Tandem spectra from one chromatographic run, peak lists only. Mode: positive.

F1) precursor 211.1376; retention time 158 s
195.121:999, 129.128:635, 87.043:618, 131.094:593, 147.074:593, 86.101:533, 149.094:525, 211.139:525, 179.094:517, 125.987:483, 155.105:483, 175.976:483, 178.958:457, 134.966:423.

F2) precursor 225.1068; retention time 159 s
205.090:999, 153.052:669, 163.970:626, 126.065:533, 196.079:517, 177.981:508, 181.989:483, 142.971:466, 161.066:466, 159.973:449, 185.019:440, 160.970:406, 167.070:390, 165.123:381.

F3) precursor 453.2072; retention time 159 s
453.207:999, 376.934:316, 415.179:316, 426.915:308, 128.073:303, 175.036:287, 251.122:274, 422.969:257, 225.077:249, 204.124:236, 307.110:228, 351.016:215, 417.159:211, 451.205:211.

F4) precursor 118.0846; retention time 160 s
118.086:999, 74.936:267, 90.053:249, 113.958:199, 113.981:199, 90.102:118.

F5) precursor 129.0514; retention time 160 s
97.513:999, 117.543:648, 111.038:523, 86.780:507, 98.509:500, 119.458:484, 106.547:476, 129.049:453.

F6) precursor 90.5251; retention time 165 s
88.022:999, 79.019:520.

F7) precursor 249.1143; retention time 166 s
249.116:999, 213.118:533, 227.108:501, 187.074:292, 226.080:288, 96.089:280, 213.157:265, 159.083:261, 233.119:233, 180.055:229, 168.110:221, 233.065:217, 205.091:213, 231.125:201.

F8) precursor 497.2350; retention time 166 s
497.234:999, 298.150:245, 247.031:234, 410.727:231, 280.151:224, 347.071:224, 494.526:217, 407.330:207, 406.853:196, 231.060:193, 435.692:190, 279.855:183, 130.083:179, 269.138:169.

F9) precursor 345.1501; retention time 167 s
345.150:999, 312.115:239, 157.012:223, 187.041:214, 247.084:207, 171.121:201, 215.141:195, 107.046:191, 283.181:185, 116.107:175, 153.067:175, 227.172:175, 327.242:175, 212.073:169.

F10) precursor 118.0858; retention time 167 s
118.084:999, 82.940:305, 91.053:290, 99.962:280, 98.953:231, 99.948:212.

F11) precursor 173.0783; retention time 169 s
173.081:999, 155.070:510, 120.896:203, 135.045:203, 114.087:190, 144.076:172, 156.985:169, 155.110:148, 111.044:124, 114.113:93.

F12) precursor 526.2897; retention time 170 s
526.290:999, 307.111:302, 221.072:137, 308.109:105, 238.074:93, 201.068:83, 432.196:68, 220.064:67, 120.082:66, 171.050:65, 202.155:64, 246.893:64, 169.047:63, 297.162:60.

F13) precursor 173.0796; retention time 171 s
173.079:999, 121.064:239, 154.129:239, 111.041:222, 161.978:218, 129.053:210, 132.003:197, 83.048:193, 149.940:151, 155.068:147.

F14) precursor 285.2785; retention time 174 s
285.276:999, 194.052:409, 265.252:336, 267.169:283, 181.065:278, 269.136:253, 156.070:229, 248.242:214, 226.167:200, 244.050:200, 237.878:185, 227.133:171, 281.914:156, 240.140:127.

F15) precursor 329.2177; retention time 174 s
313.135:999, 103.079:735, 139.076:676, 151.042:666, 288.920:617, 153.052:588, 199.074:568, 216.891:568, 137.062:558, 226.900:558, 116.066:529, 187.049:529, 296.149:519, 159.024:509.

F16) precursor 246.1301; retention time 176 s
186.110:999, 101.061:589, 226.068:485, 186.072:462, 215.027:403, 230.178:388, 187.117:343, 172.095:313, 188.073:306, 205.111:283, 173.103:231, 204.124:194.

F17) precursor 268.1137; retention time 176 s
268.115:999, 173.103:480, 208.094:388, 158.798:377, 172.103:365, 186.107:348, 223.115:348, 190.099:342, 187.116:337, 249.152:337, 197.135:320, 106.071:314, 161.132:303, 231.141:303.

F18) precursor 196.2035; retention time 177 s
196.205:999, 114.127:480, 136.047:410, 151.040:310, 160.983:305, 123.041:265, 179.016:265, 192.083:250, 188.927:230, 120.025:30.

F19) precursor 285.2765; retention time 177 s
285.280:999, 103.079:653, 267.183:369, 85.099:358, 177.159:352, 85.064:329, 101.064:329, 217.111:318, 174.960:301, 191.103:301, 249.157:295, 269.249:290, 164.151:284, 194.959:278.

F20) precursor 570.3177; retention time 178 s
570.316:999, 361.161:174, 251.100:132, 239.088:125, 445.305:125, 219.101:111, 220.109:111, 251.015:111, 383.204:111, 153.126:107, 261.028:107, 267.127:105, 269.044:102, 437.977:102.

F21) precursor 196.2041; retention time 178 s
196.205:999, 179.103:609, 186.061:431, 138.128:376, 185.048:376, 177.970:370, 169.132:342, 113.939:335, 133.083:335, 114.124:253, 179.064:164, 133.111:123, 160.066:116, 157.154:41.

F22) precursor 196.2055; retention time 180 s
196.207:999, 179.091:904, 94.044:525, 140.118:500, 169.067:448, 188.938:405, 153.946:370, 153.966:370, 181.898:370, 190.980:198.

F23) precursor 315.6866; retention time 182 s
293.139:999, 210.120:930, 271.148:744, 95.082:735, 105.032:735, 86.061:695, 197.133:666, 188.098:646, 116.989:607, 166.088:597, 294.069:597, 307.677:597, 243.029:588, 157.017:578.

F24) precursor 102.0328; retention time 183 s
88.023:999, 98.030:488, 84.960:403, 97.024:372.

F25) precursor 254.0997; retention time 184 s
172.096:999, 254.098:568, 239.211:431, 194.074:383, 173.095:365, 125.091:335, 207.100:317, 229.049:311, 223.089:299, 157.030:281, 201.875:269, 209.076:269, 137.957:239, 235.121:233.

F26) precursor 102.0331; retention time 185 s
99.532:999, 79.017:413, 90.525:369, 81.631:253, 88.019:130.

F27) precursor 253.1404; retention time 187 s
253.141:999, 152.053:329, 165.098:307, 172.099:273, 175.041:252, 208.094:243, 231.024:243, 169.081:222, 231.928:218, 212.053:213, 176.100:205, 207.132:205, 235.081:196, 193.997:192.

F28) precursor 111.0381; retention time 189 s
87.005:999, 88.022:567, 105.016:491, 99.013:440, 79.013:423.

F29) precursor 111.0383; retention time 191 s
97.030:999, 88.021:441, 111.042:364, 99.011:318, 100.002:248, 98.965:116.

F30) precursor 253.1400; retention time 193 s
253.143:999, 101.059:712, 116.019:682, 109.104:673, 172.096:653, 209.118:594, 173.103:574, 196.037:554, 133.102:544, 171.110:534, 229.989:514, 97.989:495, 235.084:465, 132.994:455.

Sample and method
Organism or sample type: Homo sapiens
Mass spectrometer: maXis
Sample: material: skin swab, Face; clinical group: healthy; time: week 0; method: C18 positive ESI, maXis Q-TOF; treatment: personal products before study
Project: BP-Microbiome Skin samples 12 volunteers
